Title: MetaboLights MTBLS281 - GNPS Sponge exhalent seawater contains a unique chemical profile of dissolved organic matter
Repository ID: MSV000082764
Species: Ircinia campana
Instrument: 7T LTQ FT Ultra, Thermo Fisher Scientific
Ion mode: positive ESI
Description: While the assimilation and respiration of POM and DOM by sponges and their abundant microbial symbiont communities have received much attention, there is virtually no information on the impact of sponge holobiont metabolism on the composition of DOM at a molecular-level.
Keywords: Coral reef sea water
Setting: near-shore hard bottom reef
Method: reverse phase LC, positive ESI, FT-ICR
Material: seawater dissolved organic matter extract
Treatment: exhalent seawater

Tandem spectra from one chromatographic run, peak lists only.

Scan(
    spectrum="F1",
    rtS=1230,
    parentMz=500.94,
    MZ=[372.9991, 483.2238, 482.2241, 465.2238, 245.2922, 457.0748, 454.8769, 247.2956, 437.1525],
    rel=[100, 29, 18, 8, 7, 5, 5, 4, 3]
)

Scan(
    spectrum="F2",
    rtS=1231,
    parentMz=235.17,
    MZ=[217.0484, 179.1760, 163.0683, 189.1043, 207.1177, 193.1065, 175.0704, 177.1599, 147.0577, 191.1831, 199.1248, 122.9318, 217.8936, 190.0334, 161.2037, 165.1773, 200.9705, 149.0795, 167.1892, 133.0851, 159.1584, 107.0079],
    rel=[100, 42, 33, 19, 19, 15, 11, 10, 8, 7, 6, 6, 5, 5, 5, 5, 4, 4, 4, 4, 4, 3]
)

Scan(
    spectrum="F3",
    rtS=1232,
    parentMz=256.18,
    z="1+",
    MZ=[238.0632, 206.1307, 151.0590, 152.1100, 205.1873, 94.8971, 108.9604, 238.9897, 149.0281, 237.1350, 109.9412, 199.1160, 137.0536, 95.9759, 221.2314, 181.0150, 166.1629, 199.8862, 165.1130, 149.9833, 138.1092, 135.0648, 106.9141, 210.1155, 203.1660, 220.2109, 228.0977, 163.0610, 136.1498, 182.0758, 116.9891, 121.0619, 123.0564, 164.0528, 117.9824, 184.9644],
    rel=[100, 80, 70, 54, 40, 28, 28, 24, 19, 18, 17, 16, 16, 14, 13, 12, 11, 11, 11, 10, 10, 10, 9, 9, 8, 7, 6, 6, 6, 6, 6, 6, 6, 5, 5, 5]
)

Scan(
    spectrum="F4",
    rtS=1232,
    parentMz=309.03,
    MZ=[291.0925, 290.0786, 110.9519, 263.1908, 220.8775, 273.1086, 249.2360, 262.1382, 292.0895, 181.0403, 280.9889, 266.0625, 248.1034, 280.2356, 231.1376, 108.9144, 246.2253, 250.1527, 265.2263, 272.2434, 171.1533, 245.1999, 247.1234],
    rel=[100, 34, 19, 12, 11, 9, 8, 7, 7, 6, 5, 5, 5, 4, 4, 4, 4, 4, 4, 3, 3, 3, 3]
)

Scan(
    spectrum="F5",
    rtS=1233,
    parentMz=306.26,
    MZ=[288.0776, 288.9940, 246.1330, 264.1733, 278.2257, 260.2547, 262.1447, 270.1920, 264.9796, 263.1535, 261.0519, 271.1094, 234.2543, 277.1690, 251.0587, 247.0939, 206.0137, 274.1313, 287.2842, 279.1653],
    rel=[100, 63, 15, 12, 12, 10, 9, 5, 5, 5, 5, 4, 4, 4, 4, 4, 4, 4, 3, 3]
)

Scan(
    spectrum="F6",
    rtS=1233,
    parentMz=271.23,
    MZ=[225.0840, 253.0474, 202.9652, 243.0171, 215.0449, 147.0643, 207.0994, 229.0918, 189.0323, 235.2110, 217.0240, 213.0417],
    rel=[100, 43, 23, 18, 13, 12, 10, 8, 6, 4, 4, 3]
)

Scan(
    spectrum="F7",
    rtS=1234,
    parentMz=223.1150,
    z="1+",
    MZ=[163.0095, 205.0244, 177.0049, 172.1712, 149.1182, 194.9350, 180.9454, 204.1183, 148.0381, 151.0331, 179.0770, 167.1254, 164.1000, 187.1141],
    rel=[100, 85, 55, 9, 8, 7, 7, 7, 6, 6, 5, 3, 3, 3]
)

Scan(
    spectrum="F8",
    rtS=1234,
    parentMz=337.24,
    MZ=[319.1576, 301.1816, 173.0546, 291.0756, 283.0428, 209.1655, 320.0999, 191.1726, 277.1365, 275.2380, 279.1256, 309.1881, 273.1529, 149.1673, 292.1930, 281.1833, 266.9469, 295.0690, 147.0561],
    rel=[100, 13, 12, 10, 10, 9, 8, 6, 6, 6, 6, 5, 5, 5, 4, 4, 4, 3, 3]
)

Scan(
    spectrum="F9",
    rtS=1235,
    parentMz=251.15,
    MZ=[191.0378, 205.1278, 233.1085, 200.1544, 178.9975, 182.0452, 195.0505, 163.0274, 201.1383, 176.9587, 199.2208, 209.1251, 215.1892, 234.1197, 223.0156, 159.1538, 204.0052, 189.0942, 231.9813, 161.0444, 149.0363, 132.9141, 125.0123],
    rel=[100, 97, 77, 38, 21, 18, 18, 14, 14, 10, 8, 5, 5, 4, 4, 4, 4, 4, 4, 4, 3, 3, 3]
)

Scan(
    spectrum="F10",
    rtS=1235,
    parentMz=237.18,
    MZ=[219.1252, 191.1673, 177.0070, 209.1139, 178.0037, 195.1043, 139.0967, 163.0730, 201.0547, 181.0893, 179.1255, 192.9235, 220.0682, 153.1029, 123.0604, 161.1452, 165.1349, 151.1446, 192.1518],
    rel=[100, 16, 16, 15, 10, 9, 7, 7, 7, 6, 6, 5, 5, 5, 5, 5, 4, 3, 3]
)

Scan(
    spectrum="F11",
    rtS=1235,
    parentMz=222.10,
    MZ=[204.0361, 148.0428, 222.1017, 129.9945, 88.0235, 203.0914, 116.0911, 178.0619, 180.0007, 194.0643, 162.0822, 161.0356, 163.0057, 175.1156, 164.1661, 146.9636, 176.1647, 177.0672, 204.8402, 80.9951, 151.0961, 144.0811, 181.0849, 193.2152, 179.0368, 102.0842, 186.1918, 72.9632],
    rel=[100, 51, 26, 20, 14, 13, 10, 10, 10, 7, 7, 7, 6, 6, 6, 6, 5, 5, 5, 4, 4, 4, 4, 4, 4, 3, 3, 3]
)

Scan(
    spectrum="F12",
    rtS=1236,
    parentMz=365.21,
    MZ=[346.9689, 311.0520, 329.0422, 348.1461, 319.1164, 293.1566, 301.0193, 332.9449, 337.0026, 236.9751],
    rel=[100, 28, 15, 10, 10, 8, 7, 6, 4, 3]
)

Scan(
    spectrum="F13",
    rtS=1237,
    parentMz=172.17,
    MZ=[130.0541, 116.0161, 154.0887],
    rel=[100, 37, 4]
)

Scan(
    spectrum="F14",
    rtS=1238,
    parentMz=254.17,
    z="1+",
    MZ=[204.1679, 203.1553, 236.0147, 149.0981, 191.1165, 163.0750, 120.9692, 164.0371, 181.0037, 235.1103, 192.0898, 150.1055, 147.0474, 148.0453, 107.0053, 205.2039, 100.9004, 135.0594, 137.0551, 179.9390, 133.0721, 182.0036, 161.9551, 130.9886, 101.9115, 182.9781, 130.0764, 177.1320, 136.1045, 219.1700, 201.2086, 184.0511, 104.9492, 119.0474, 122.0013, 218.2282],
    rel=[100, 83, 38, 30, 28, 27, 21, 21, 20, 20, 20, 19, 19, 18, 16, 16, 16, 14, 14, 13, 12, 12, 11, 11, 11, 10, 10, 9, 9, 8, 8, 8, 8, 8, 8, 8]
)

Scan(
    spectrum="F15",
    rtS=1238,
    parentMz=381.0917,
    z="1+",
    MZ=[362.9902, 345.2156, 235.1379, 293.0222, 362.0958, 353.0403, 335.0680, 254.0349, 337.1745, 321.2103, 250.9147],
    rel=[100, 11, 10, 8, 7, 6, 5, 5, 4, 4, 3]
)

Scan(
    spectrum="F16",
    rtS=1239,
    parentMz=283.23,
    MZ=[265.0664, 249.0981, 247.1580, 197.0379, 237.1501, 255.1479, 223.2084, 241.1637, 213.1746, 221.1932, 239.1013, 266.0341, 211.0681, 238.1855, 163.1450, 108.9354],
    rel=[100, 23, 14, 10, 8, 8, 8, 7, 5, 5, 4, 4, 4, 4, 3, 3]
)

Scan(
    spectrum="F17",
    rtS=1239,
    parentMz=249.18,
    MZ=[231.0592, 221.0371, 203.0926, 207.0426, 193.0937, 189.0914, 232.0378, 120.8881, 177.0323, 175.1962, 205.0185, 161.0058, 190.1629, 164.9588, 190.9880, 108.9841, 179.1542, 203.9342],
    rel=[100, 24, 17, 17, 14, 10, 9, 7, 7, 7, 7, 6, 6, 5, 4, 4, 4, 3]
)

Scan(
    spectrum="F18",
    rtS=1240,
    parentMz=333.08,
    MZ=[315.0888, 287.0811, 314.2311, 305.1425, 297.2218, 271.1817, 269.1976, 245.1149, 273.1086, 288.1555, 249.0252, 206.1210, 188.0895, 279.2509, 291.1864, 219.1095, 277.0839, 149.0754, 316.3080, 275.1245],
    rel=[100, 19, 17, 12, 11, 10, 10, 6, 5, 5, 5, 5, 4, 4, 4, 3, 3, 3, 3, 3]
)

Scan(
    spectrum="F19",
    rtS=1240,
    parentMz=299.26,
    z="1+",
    MZ=[281.0950, 253.1309, 235.1279, 217.1818, 263.1505, 254.0662, 257.1327, 271.1646, 282.1724, 170.9569, 238.8153, 183.2312, 151.1389, 169.1738, 197.1429, 179.0295, 157.0470, 241.0534],
    rel=[100, 74, 59, 27, 14, 8, 8, 8, 7, 6, 4, 4, 4, 4, 4, 4, 3, 3]
)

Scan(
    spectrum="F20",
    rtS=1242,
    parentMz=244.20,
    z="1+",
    MZ=[226.0233, 208.0396, 226.9837, 190.0526, 216.2231],
    rel=[100, 39, 17, 9, 4]
)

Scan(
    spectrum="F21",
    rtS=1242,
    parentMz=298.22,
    MZ=[280.1409, 253.1701, 252.2501, 281.0780, 241.9526, 270.1838, 254.3066, 239.0132, 255.2534, 212.1129, 228.1074, 240.1741, 283.1903, 238.2762, 266.2099, 289.1604, 244.1458, 143.0833, 220.0451, 214.1088, 176.1355, 255.8207],
    rel=[100, 91, 19, 18, 11, 10, 9, 6, 6, 6, 5, 5, 5, 4, 4, 4, 4, 4, 4, 4, 3, 3]
)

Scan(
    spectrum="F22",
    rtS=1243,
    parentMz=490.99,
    MZ=[473.0986, 472.1262, 455.1726, 363.0850, 454.2552, 445.1378, 446.1550, 346.0287, 280.8924, 474.1135, 345.2205, 362.1449, 429.2519, 409.3685, 444.1859, 363.8041, 431.2265, 419.2473, 378.1107, 364.3858, 302.9050, 446.8673, 219.1664, 267.0621, 305.1152, 333.0211, 415.1763, 293.1668, 235.2678, 460.9448, 386.0695, 289.3365, 310.0420, 209.2558, 389.1685, 408.2266],
    rel=[100, 75, 41, 30, 21, 18, 16, 10, 9, 9, 9, 8, 7, 6, 6, 6, 5, 5, 5, 5, 5, 5, 5, 5, 5, 4, 4, 4, 4, 4, 4, 4, 4, 3, 3, 3]
)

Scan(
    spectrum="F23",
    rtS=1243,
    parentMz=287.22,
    MZ=[269.0824, 241.1129, 251.1660, 245.1388, 259.2404],
    rel=[100, 14, 5, 4, 3]
)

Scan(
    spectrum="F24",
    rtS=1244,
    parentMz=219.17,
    MZ=[203.0517, 201.0732, 161.1469, 190.9972, 177.1073, 174.9998, 163.0178],
    rel=[100, 16, 6, 6, 5, 4, 4]
)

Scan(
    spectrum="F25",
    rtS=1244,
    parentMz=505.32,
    MZ=[487.0582, 253.1240, 377.1786, 469.3005, 488.1514, 459.1082, 422.9434, 251.2649, 461.2360, 377.9969, 417.1616, 447.4336, 443.3125, 425.1249, 459.8244, 477.5110, 335.0881, 408.6965, 321.0831, 399.1407, 473.0173, 445.1117, 451.2973, 462.2820, 397.2281, 433.3647, 285.1860, 324.9954, 437.2507, 387.0089, 490.3014, 273.2578, 295.2171, 202.9228, 261.9031, 445.7581],
    rel=[100, 38, 29, 20, 14, 12, 10, 10, 9, 9, 8, 8, 8, 8, 7, 6, 6, 6, 6, 5, 5, 5, 4, 4, 4, 4, 4, 4, 4, 4, 4, 3, 3, 3, 3, 3]
)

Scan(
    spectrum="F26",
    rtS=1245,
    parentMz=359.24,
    MZ=[341.2395, 323.1930, 313.1356, 340.7001, 299.1862, 315.1984, 314.1522, 295.3064, 331.1952, 301.0685, 340.0605, 281.1153, 278.1984, 232.0436, 261.3007, 272.9401, 297.1754, 342.1559, 316.9868, 303.1250, 203.0237, 300.2651, 291.3376, 327.2651, 217.0804, 287.2431, 271.0266, 231.1524],
    rel=[100, 23, 17, 15, 12, 10, 9, 9, 8, 7, 6, 6, 6, 6, 5, 5, 5, 4, 4, 4, 4, 4, 4, 3, 3, 3, 3, 3]
)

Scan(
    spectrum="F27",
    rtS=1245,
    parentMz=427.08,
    MZ=[409.0713, 370.9996, 408.1158, 381.1630, 269.0936, 391.2198, 383.0599, 382.2571, 409.9162, 253.9501, 363.1779, 329.0704, 399.2762, 364.1331, 367.3371, 300.2453, 379.3767, 341.2600, 282.2033, 369.2558, 335.1190, 262.0136, 299.2687, 359.1318, 237.1900, 395.3020, 271.1058, 394.3080, 323.2067, 259.1284, 378.1536, 255.1158, 176.1898, 354.3545],
    rel=[100, 38, 27, 26, 19, 14, 10, 9, 9, 7, 7, 7, 7, 6, 6, 6, 6, 5, 5, 5, 4, 4, 4, 4, 4, 4, 4, 4, 3, 3, 3, 3, 3, 3]
)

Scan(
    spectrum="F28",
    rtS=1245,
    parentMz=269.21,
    MZ=[251.0917, 223.0852, 233.0599, 208.9921, 195.0744, 227.1265, 213.0895, 241.2271, 224.9711, 187.2321, 252.1154, 141.0110, 206.9342, 237.0910, 199.1809, 179.1735],
    rel=[100, 21, 14, 9, 6, 6, 6, 5, 5, 5, 5, 5, 4, 4, 4, 3]
)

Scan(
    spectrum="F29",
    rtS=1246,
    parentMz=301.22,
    MZ=[283.0342, 245.2121, 255.2053, 241.1552, 265.2148, 273.0760, 259.1091, 130.1619, 219.1176, 243.1322, 269.1351, 213.2437, 201.1944, 155.9612, 257.1544, 178.9901, 231.0091, 282.1829, 205.0541, 159.0120, 229.1486, 242.2948, 199.9619, 193.0122, 211.1460, 188.9262],
    rel=[100, 88, 50, 11, 11, 11, 11, 9, 8, 7, 7, 6, 6, 5, 5, 5, 4, 4, 4, 4, 4, 3, 3, 3, 3, 3]
)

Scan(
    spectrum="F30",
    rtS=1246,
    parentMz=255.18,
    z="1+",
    MZ=[205.1458, 151.0587, 237.1427, 165.0981, 149.1717, 94.9381, 184.9619, 108.9579, 135.0203, 198.9951, 120.9906, 203.1468, 122.9779, 116.9197, 106.9183, 167.1054, 163.1072, 136.9826, 104.8842, 147.0474, 126.9462, 181.1020, 112.9486, 197.0298, 102.9746, 110.9242],
    rel=[100, 76, 41, 25, 24, 22, 19, 18, 16, 11, 10, 9, 9, 8, 8, 8, 7, 6, 6, 6, 5, 5, 4, 3, 3, 3]
)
